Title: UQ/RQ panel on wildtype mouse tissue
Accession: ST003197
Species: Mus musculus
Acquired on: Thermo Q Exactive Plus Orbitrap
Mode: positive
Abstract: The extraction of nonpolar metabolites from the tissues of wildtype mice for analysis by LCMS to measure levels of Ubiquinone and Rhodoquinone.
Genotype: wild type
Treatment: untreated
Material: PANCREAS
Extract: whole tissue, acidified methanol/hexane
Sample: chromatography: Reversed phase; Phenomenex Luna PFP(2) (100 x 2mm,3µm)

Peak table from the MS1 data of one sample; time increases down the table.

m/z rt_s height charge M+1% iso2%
828.546 555 1.8e4 - - -
780.546 555 1.6e4 - - -
757.453 556 2.0e4 1 38 -
774.433 556 2.7e4 - - -
818.455 556 1.9e4 - - -
796.526 556 1.7e4 - - -
687.386 556 1.7e4 - - -
774.448 556 2.0e4 1 60 -
749.536 556 1.8e4 - - -
920.716 556 1.6e4 - - -
716.551 556 1.6e4 - - -
614.489 557 1.8e4 - - -
786.485 557 1.6e4 - - -
776.573 557 1.6e4 - - -
912.723 558 1.8e4 - - -
744.570 558 1.8e4 - - -
702.537 558 1.6e4 - - -
792.555 558 1.6e4 1 73 -
632.639 559 1.8e4 - - -
937.707 559 1.8e4 - - -
744.580 559 1.6e4 - - -
785.584 559 1.6e4 - - -
748.533 559 1.9e4 - - -
884.688 560 1.9e4 - - -
933.702 560 1.9e4 - - -
913.728 560 1.9e4 - - -
910.700 560 2.3e4 - - -
796.526 560 1.7e4 - - -
774.448 560 2.5e4 - - -
770.587 560 1.6e4 - - -
752.514 560 2.8e4 - - -
935.719 560 2.7e4 - - -
923.775 560 2.1e4 1 65 -
891.692 560 2.4e4 - - -
688.524 561 2.1e4 - - -
907.662 561 1.9e4 - - -
786.487 561 1.6e4 - - -
907.673 562 2.3e4 - - -
677.480 562 1.9e4 - - -
907.675 564 3.0e4 1 57 -
868.704 564 1.6e4 - - -
774.433 564 2.8e4 - - -
632.643 564 1.9e4 - - -
731.407 564 1.8e4 - - -
687.387 564 1.6e4 - - -
791.540 564 2.2e4 1 69 -
757.453 564 2.0e4 - - -
910.700 564 2.7e4 - - -
920.723 564 2.2e4 - - -
913.721 564 2.2e4 - - -
818.456 564 2.1e4 - - -
933.694 564 2.1e4 - - -
879.592 564 2.0e4 - - -
912.725 564 1.9e4 - - -
819.600 564 1.7e4 - - -
908.672 564 1.7e4 - - -
870.725 564 1.6e4 - - -
863.632 564 1.6e4 - - -
614.490 566 1.7e4 1 50 -
679.481 566 2.1e4 - - -
774.432 566 2.0e4 - - -
912.717 566 1.7e4 - - -
732.553 566 1.8e4 - - -
660.492 567 1.6e4 - - -
751.526 567 1.7e4 - - -
879.602 567 1.8e4 - - -
933.703 567 1.7e4 - - -
786.486 567 1.6e4 - - -
670.423 567 1.6e4 - - -
748.532 567 2.2e4 - - -
863.625 568 2.0e4 - - -
727.468 568 1.7e4 - - -
937.719 568 2.0e4 - - -
774.432 568 1.9e4 - - -
638.610 568 1.6e4 - - -
923.776 568 2.0e4 - - -
632.644 569 2.1e4 - - -
679.481 569 1.7e4 - - -
828.545 569 1.6e4 - - -
909.693 569 3.9e4 - - -
752.518 569 3.0e4 1 47 -
757.456 569 1.9e4 - - -
744.574 569 1.7e4 - - -
642.512 569 1.7e4 - - -
918.711 569 1.6e4 - - -
809.588 569 1.7e4 - - -
892.695 570 1.8e4 - - -
774.432 570 2.1e4 - - -
828.556 570 1.8e4 - - -
879.595 571 2.0e4 - - -
862.504 571 1.6e4 - - -
753.516 571 1.6e4 - - -
774.449 572 2.2e4 - - -
912.724 572 2.1e4 - - -
913.723 572 1.9e4 - - -
774.431 573 1.8e4 - - -
884.686 573 1.7e4 - - -
679.482 573 1.9e4 - - -
775.566 573 1.6e4 - - -
869.713 574 3.1e4 1 59 -
939.740 574 1.9e4 - - -
917.709 574 2.4e4 - - -
883.681 574 2.4e4 - - -
885.694 574 2.1e4 1 77 -
898.749 574 2.1e4 - - -
879.596 574 2.0e4 - - -
635.464 574 2.0e4 - - -
744.571 574 1.7e4 - - -
785.582 575 1.7e4 - - -
811.594 575 2.3e4 - - -
744.583 575 1.7e4 - - -
635.458 575 1.6e4 - - -
774.447 575 2.1e4 - - -
869.719 575 2.0e4 - - -
737.551 575 2.0e4 - - -
642.511 576 1.8e4 - - -
658.512 577 1.6e4 - - -
638.619 577 1.6e4 - - -
752.524 577 2.7e4 - - -
818.455 577 1.7e4 - - -
892.695 577 1.8e4 - - -
819.603 577 1.7e4 - - -
610.615 578 3.0e4 1 43 -
898.754 578 1.8e4 - - -
757.451 578 1.7e4 - - -
907.668 578 2.6e4 - - -
922.747 578 2.5e4 - - -
632.645 578 1.9e4 - - -
835.572 578 2.2e4 - - -
912.717 578 1.8e4 - - -
863.628 578 1.6e4 - - -
649.443 578 1.8e4 - - -
885.694 578 2.0e4 - - -
868.706 578 1.6e4 - - -
884.686 579 1.8e4 - - -
937.721 579 1.8e4 - - -
621.438 579 2.3e4 - - -
638.615 579 1.7e4 - - -
626.398 579 1.6e4 - - -
757.460 579 1.6e4 - - -
737.554 580 2.1e4 - - -
774.426 580 1.7e4 - - -
807.570 581 3.3e4 - - -
867.702 581 2.4e4 - - -
907.674 581 2.4e4 - - -
883.675 581 2.1e4 - - -
891.692 581 2.1e4 - - -
775.572 581 1.7e4 - - -
872.541 582 2.6e4 1 51 -
831.574 582 2.5e4 - - -
608.389 582 2.5e4 - - -
652.434 582 1.7e4 - - -
638.652 582 2.5e4 1 51 -
613.346 582 2.1e4 - - -
650.430 582 1.6e4 - - -
812.630 582 2.4e4 - - -
827.952 582 2.2e4 - - -
755.572 582 5.3e4 - - -
782.810 582 4.8e4 - - -
726.534 582 4.2e4 - - -
912.508 582 4.0e4 - - -
930.526 582 2.6e4 - - -
611.632 582 2.6e4 - - -
649.434 582 1.8e4 - - -
696.503 583 5.3e4 - - -
846.452 583 5.2e4 - - -
809.470 583 5.1e4 - - -
834.614 583 5.1e4 - - -
796.021 583 4.8e4 - - -
929.536 583 4.6e4 - - -
798.555 583 4.6e4 - - -
824.051 583 4.2e4 - - -
789.012 583 3.7e4 - - -
782.971 583 3.7e4 - - -
831.434 583 3.7e4 - - -
838.483 583 3.7e4 - - -
861.978 583 3.7e4 1 68 -
838.961 583 3.5e4 - - -
898.000 583 3.5e4 - - -
796.436 583 3.4e4 - - -
771.976 583 3.4e4 - - -
686.399 583 2.5e4 - - -
688.515 583 1.9e4 - - -
634.446 583 1.9e4 - - -
866.667 583 1.6e4 - - -
815.055 583 5.3e4 - - -
830.463 583 4.8e4 - - -
792.024 583 4.6e4 - - -
908.502 583 4.5e4 - - -
842.963 583 4.2e4 - - -
981.389 583 4.1e4 - - -
795.016 583 4.0e4 - - -
838.470 583 3.9e4 - - -
926.493 583 3.7e4 - - -
929.775 583 3.5e4 - - -
962.383 583 3.3e4 - - -
790.013 583 3.1e4 1 71 -
920.963 583 2.9e4 - - -
787.005 583 2.8e4 - - -
607.145 583 2.6e4 - - -
959.943 583 2.5e4 - - -
642.767 583 2.5e4 - - -
630.550 583 2.4e4 - - -
939.959 583 2.1e4 - - -
821.944 583 4.6e4 - - -
922.954 583 2.8e4 - - -
954.761 583 2.8e4 - - -
800.037 583 2.3e4 - - -
980.366 583 5.2e4 - - -
976.399 583 4.7e4 1 81 -
956.407 583 3.5e4 - - -
979.405 583 3.5e4 - - -
931.949 583 3.4e4 2 112 -
967.400 583 3.4e4 - - -
927.426 583 2.8e4 - - -
881.980 583 2.7e4 - - -
818.653 583 2.6e4 - - -
991.439 583 2.5e4 - - -
780.997 583 4.9e4 - - -
921.521 583 4.1e4 - - -
632.770 583 3.8e4 1 61 -
858.972 583 3.6e4 - - -
613.365 583 3.4e4 2 74 -
864.998 583 3.4e4 - - -
937.425 583 3.0e4 - - -
904.960 583 3.0e4 - - -
902.972 583 3.0e4 - - -
732.421 583 2.9e4 - - -
958.936 583 2.2e4 - - -
632.653 583 1.9e4 - - -
759.450 583 1.9e4 - - -
613.139 583 1.7e4 - - -
969.398 583 5.3e4 - - -
832.965 583 4.9e4 - - -
815.521 583 4.7e4 - - -
840.958 583 4.5e4 - - -
887.003 583 4.1e4 - - -
963.550 583 3.8e4 - - -
973.404 583 3.5e4 - - -
916.957 583 3.4e4 - - -
925.959 583 3.4e4 - - -
943.949 583 2.4e4 - - -
998.417 583 2.3e4 - - -
799.034 583 2.1e4 - - -
607.651 583 1.8e4 - - -
731.415 583 1.7e4 - - -
873.478 583 5.3e4 - - -
883.996 583 5.0e4 - - -
859.994 583 4.0e4 - - -
953.479 583 3.9e4 - - -
927.948 583 3.5e4 - - -
930.945 583 3.4e4 - - -
939.943 583 3.4e4 - - -
797.443 583 3.3e4 - - -
831.976 583 3.0e4 - - -
663.336 583 2.8e4 - - -
897.988 583 2.8e4 - - -
961.937 583 2.8e4 - - -
703.186 583 2.5e4 - - -
614.632 583 2.2e4 - - -
957.417 584 4.5e4 1 92 73
890.993 584 4.3e4 - - -
918.948 584 4.2e4 - - -
974.397 584 4.0e4 - - -
960.377 584 3.9e4 1 86 -
996.383 584 3.8e4 - - -
968.396 584 3.7e4 - - -
702.195 584 3.6e4 - - -
913.947 584 3.1e4 - - -
906.962 584 2.8e4 - - -
959.930 584 2.7e4 - - -
776.007 584 2.6e4 - - -
787.020 584 2.2e4 - - -
701.191 584 2.1e4 - - -
985.400 584 4.6e4 - - -
697.899 584 4.5e4 2 78 -
972.404 584 4.3e4 - - -
984.412 584 4.1e4 - - -
890.972 584 4.0e4 - - -
940.941 584 3.8e4 1 92 -
871.012 584 3.8e4 - - -
731.579 584 3.5e4 - - -
957.934 584 3.5e4 - - -
937.956 584 2.9e4 - - -
992.423 584 2.7e4 1 99 -
995.415 584 2.7e4 - - -
832.466 584 4.4e4 - - -
878.989 584 4.2e4 - - -
830.978 584 4.1e4 - - -
950.397 584 3.6e4 - - -
964.558 584 3.5e4 - - -
619.307 584 3.3e4 - - -
898.968 584 3.3e4 - - -
944.964 584 3.2e4 - - -
950.961 584 2.8e4 - - -
910.964 584 2.8e4 - - -
965.935 584 2.6e4 - - -
775.017 584 2.3e4 - - -
800.047 584 2.2e4 - - -
733.419 584 2.0e4 - - -
758.442 584 1.9e4 - - -
835.981 584 5.0e4 1 77 106
821.938 584 4.9e4 - - -
918.456 584 4.8e4 - - -
932.436 584 4.6e4 - - -
877.992 584 4.5e4 - - -
846.977 584 4.3e4 - - -
799.558 584 4.1e4 - - -
928.777 584 4.1e4 - - -
919.940 584 3.9e4 - - -
771.983 584 3.9e4 1 71 -
950.563 584 3.5e4 - - -
959.393 584 3.5e4 - - -
903.955 584 3.1e4 2 170 -
684.888 584 2.3e4 - - -
972.935 584 2.2e4 - - -
914.439 584 5.2e4 - - -
812.057 584 5.2e4 - - -
913.456 584 4.3e4 - - -
912.459 584 4.1e4 - - -
782.009 584 3.9e4 - - -
981.377 584 3.5e4 - - -
949.944 584 3.3e4 - - -
810.032 584 2.7e4 - - -
908.964 584 2.6e4 - - -
936.934 584 2.4e4 - - -
953.950 584 2.3e4 - - -
872.983 584 5.1e4 - - -
836.961 584 4.6e4 - - -
934.503 584 3.8e4 - - -
901.976 584 3.6e4 - - -
923.947 584 3.4e4 - - -
964.402 584 2.8e4 - - -
607.509 584 2.7e4 - - -
610.736 584 2.1e4 - - -
870.985 584 5.4e4 - - -
854.968 584 5.2e4 2 138 -
831.449 584 5.1e4 - - -
889.978 584 4.9e4 - - -
867.997 584 4.8e4 - - -
858.962 584 4.8e4 - - -
876.996 584 4.7e4 - - -
833.960 584 4.6e4 - - -
894.990 584 4.5e4 - - -
952.425 584 4.4e4 - - -
886.961 584 4.4e4 1 90 -
829.981 584 4.3e4 - - -
933.953 584 4.1e4 - - -
819.458 584 4.1e4 - - -
831.984 584 3.9e4 - - -
909.946 584 3.9e4 - - -
816.013 584 3.9e4 - - -
939.952 584 3.7e4 - - -
719.536 584 3.6e4 - - -
979.387 584 3.6e4 - - -
798.018 584 3.4e4 - - -
816.531 584 3.4e4 - - -
950.548 584 3.3e4 - - -
790.020 584 3.2e4 1 65 -
928.962 584 3.2e4 1 92 -
820.958 584 2.9e4 - - -
818.037 584 2.8e4 - - -
993.406 584 2.8e4 - - -
620.432 584 2.1e4 - - -
617.789 584 2.1e4 - - -
770.999 584 2.0e4 - - -
632.637 584 2.0e4 - - -
828.981 585 5.0e4 - - -
838.963 585 4.9e4 - - -
878.976 585 4.7e4 2 146 -
874.977 585 4.5e4 - - -
818.452 585 4.4e4 - - -
905.974 585 4.3e4 2 124 -
830.964 585 4.2e4 - - -
872.002 585 4.1e4 - - -
764.293 585 4.0e4 - - -
882.974 585 3.9e4 - - -
731.601 585 3.2e4 - - -
807.002 585 3.2e4 - - -
914.952 585 3.2e4 - - -
941.957 585 2.2e4 - - -
937.946 585 2.2e4 - - -
868.982 585 4.7e4 - - -
919.496 585 3.8e4 1 93 -
817.437 585 3.0e4 - - -
922.498 585 2.6e4 - - -
788.036 585 2.6e4 - - -
938.953 585 2.5e4 - - -
818.656 585 1.9e4 - - -
614.634 585 1.7e4 - - -
816.026 585 3.5e4 - - -
736.577 585 2.2e4 - - -
627.203 585 2.1e4 - - -
869.971 585 4.0e4 - - -
830.983 585 3.1e4 - - -
786.014 585 2.5e4 - - -
600.504 586 5.2e4 - - -
883.986 586 3.8e4 - - -
834.469 586 3.7e4 - - -
743.429 586 1.8e4 - - -
